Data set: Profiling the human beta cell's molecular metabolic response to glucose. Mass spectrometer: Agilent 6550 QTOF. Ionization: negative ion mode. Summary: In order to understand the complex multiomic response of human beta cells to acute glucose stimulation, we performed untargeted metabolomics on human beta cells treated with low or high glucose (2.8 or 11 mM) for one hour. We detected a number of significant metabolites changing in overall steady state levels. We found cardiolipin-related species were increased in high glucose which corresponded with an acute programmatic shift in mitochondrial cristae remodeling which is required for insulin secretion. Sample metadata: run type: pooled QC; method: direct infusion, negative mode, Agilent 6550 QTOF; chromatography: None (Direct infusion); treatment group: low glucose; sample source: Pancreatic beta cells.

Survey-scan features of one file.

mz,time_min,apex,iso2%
748.526,0.57,6.6e4,-
513.145,0.57,6.4e4,-
901.362,0.57,6.1e4,-
822.576,0.57,5.8e4,-
306.076,0.57,5.7e4,-
427.025,0.57,5.6e4,-
235.075,0.57,5.6e4,-
438.214,0.57,5.5e4,-
343.049,0.57,5.5e4,-
572.995,0.57,5.4e4,-
480.868,0.57,5.3e4,-
744.550,0.57,5.0e4,-
130.051,0.57,4.9e4,-
630.956,0.57,4.8e4,-
179.056,0.57,4.7e4,-
861.547,0.57,4.7e4,-
597.118,0.57,4.7e4,-
862.552,0.57,4.7e4,-
588.967,0.57,4.6e4,-
232.082,0.57,4.6e4,-
401.008,0.57,4.6e4,-
804.591,0.57,4.3e4,-
423.011,0.57,4.1e4,-
381.023,0.57,4.1e4,-
639.106,0.57,3.5e4,-
798.908,0.57,3.3e4,-
133.014,0.57,3.2e4,-
464.999,0.57,3.1e4,-
102.056,0.57,3.1e4,-
506.987,0.57,3.1e4,-
557.127,0.57,3.1e4,-
814.879,0.57,3.0e4,-
723.083,0.57,3.0e4,-
846.577,0.57,3.0e4,-
207.081,0.57,3.0e4,-
147.030,0.57,2.9e4,-
604.938,0.57,2.9e4,-
88.040,0.57,2.8e4,-
802.575,0.57,2.8e4,-
522.856,0.57,2.8e4,-
681.094,0.57,2.8e4,-
241.091,0.57,2.7e4,-
883.534,0.57,2.7e4,-
328.058,0.57,2.7e4,-
193.065,0.57,2.7e4,-
359.020,0.57,2.6e4,-
275.047,0.57,2.6e4,-
740.524,0.57,2.4e4,-
771.518,0.57,2.2e4,-
484.984,0.57,2.2e4,-
857.517,0.57,2.2e4,-
764.517,0.57,2.1e4,-
548.976,0.57,2.1e4,-
859.531,0.57,2.0e4,-
700.527,0.57,2.0e4,-
904.539,0.57,2.0e4,-
816.875,0.57,2.0e4,-
860.536,0.57,1.9e4,-
774.541,0.57,1.9e4,-
145.062,0.57,1.8e4,-
842.547,0.57,1.6e4,-
785.473,0.58,2.1e5,42
412.864,0.58,1.0e5,-
572.480,0.58,1.0e5,34
580.816,0.58,8.4e4,-
249.080,0.58,7.8e4,-
794.545,0.58,7.4e4,-
520.961,0.58,6.6e4,-
478.973,0.58,6.0e4,-
792.531,0.58,6.0e4,-
330.884,0.58,5.5e4,-
218.103,0.58,5.0e4,-
562.950,0.58,4.4e4,-
818.543,0.58,4.1e4,-
737.535,0.58,3.5e4,-
682.589,0.58,3.1e4,-
646.926,0.58,2.9e4,-
844.562,0.58,2.9e4,-
830.849,0.58,2.8e4,-
564.946,0.58,2.8e4,-
832.846,0.58,2.4e4,-
688.914,0.58,2.4e4,-
288.897,0.58,2.3e4,-
582.812,0.58,2.0e4,-
773.533,0.58,1.9e4,-
664.893,0.58,1.9e4,-
317.032,0.58,1.9e4,-
704.885,0.58,1.8e4,-
648.923,0.58,1.7e4,-
460.196,0.58,1.6e4,-
514.807,0.58,1.6e4,-
237.263,0.59,1.9e5,-
394.996,0.59,8.7e4,-
480.969,0.59,5.4e4,-
613.088,0.59,5.3e4,-
313.021,0.59,4.5e4,-
304.866,0.59,4.4e4,-
522.958,0.59,4.1e4,-
446.802,0.59,2.6e4,-
866.784,0.59,1.9e4,-
738.722,0.59,1.9e4,-
620.909,0.59,1.8e4,-
95.952,0.59,1.8e4,-
806.599,0.59,1.6e4,-
722.852,0.59,1.6e4,-
209.154,0.59,1.5e4,-
680.574,0.59,1.5e4,-
570.464,0.59,1.5e4,-
706.882,0.59,1.5e4,-
410.226,0.61,1.5e6,-
295.051,0.61,1.3e6,58
412.221,0.61,1.3e6,5
411.225,0.61,1.1e6,-
298.943,0.61,7.8e5,5
410.323,0.61,2.8e5,-
353.008,0.61,1.9e5,69
390.239,0.61,1.7e5,-
410.967,0.61,1.4e5,-
412.964,0.61,1.4e5,-
435.957,0.61,1.2e5,-
311.023,0.61,9.8e4,-
436.984,0.61,8.4e4,-
421.143,0.61,8.3e4,33
360.828,0.61,7.9e4,-
302.869,0.61,7.9e4,-
270.798,0.61,7.8e4,-
452.955,0.61,7.8e4,-
218.893,0.61,7.7e4,-
396.993,0.61,6.2e4,-
472.919,0.61,5.9e4,-
76.957,0.61,5.7e4,-
438.982,0.61,5.4e4,-
171.012,0.61,5.0e4,-
536.932,0.61,4.7e4,-
554.899,0.61,4.6e4,-
494.943,0.61,4.5e4,-
694.607,0.61,4.4e4,-
538.929,0.61,4.4e4,-
134.916,0.61,4.1e4,-
432.202,0.61,4.0e4,-
496.940,0.61,3.9e4,-
572.866,0.61,3.8e4,-
586.840,0.61,3.8e4,-
265.147,0.61,3.5e4,-
568.872,0.61,3.4e4,-
530.878,0.61,3.4e4,-
526.884,0.61,3.4e4,-
632.721,0.61,3.2e4,-
396.763,0.61,3.2e4,-
238.857,0.61,3.0e4,-
578.920,0.61,3.0e4,-
350.781,0.61,3.0e4,-
682.629,0.61,2.8e4,-
588.837,0.61,2.8e4,-
412.733,0.61,2.8e4,-
354.775,0.61,2.8e4,-
898.725,0.61,2.7e4,-
816.531,0.61,2.7e4,-
673.044,0.61,2.7e4,-
136.913,0.61,2.6e4,-
366.751,0.61,2.6e4,-
152.884,0.61,2.5e4,-
426.215,0.61,2.5e4,-
846.820,0.61,2.4e4,-
280.952,0.61,2.4e4,-
671.047,0.61,2.4e4,-
534.705,0.61,2.3e4,-
486.896,0.61,2.3e4,-
914.696,0.61,2.3e4,-
746.511,0.61,2.3e4,-
490.786,0.61,2.1e4,-
644.798,0.61,2.1e4,-
666.659,0.61,2.1e4,-
726.546,0.61,2.1e4,-
818.487,0.61,2.1e4,-
434.758,0.61,2.1e4,-
292.822,0.61,2.0e4,-
132.030,0.61,2.0e4,-
428.937,0.61,1.9e4,-
754.692,0.61,1.9e4,-
310.789,0.61,1.9e4,-
218.033,0.61,1.9e4,-
416.978,0.61,1.8e4,-
322.833,0.61,1.8e4,-
878.760,0.61,1.7e4,-
731.003,0.61,1.7e4,-
514.908,0.61,1.6e4,-
278.848,0.61,1.6e4,-
770.663,0.61,1.6e4,-
540.926,0.61,1.5e4,-
678.868,0.61,1.5e4,-
850.813,0.61,1.5e4,-
654.847,0.61,1.4e4,-
738.823,0.61,1.4e4,-
92.928,0.62,9.6e5,-
94.925,0.62,7.2e5,-
955.971,0.62,2.5e5,33
61.988,0.62,1.7e5,-
437.240,0.62,1.5e5,-
96.922,0.62,1.5e5,-
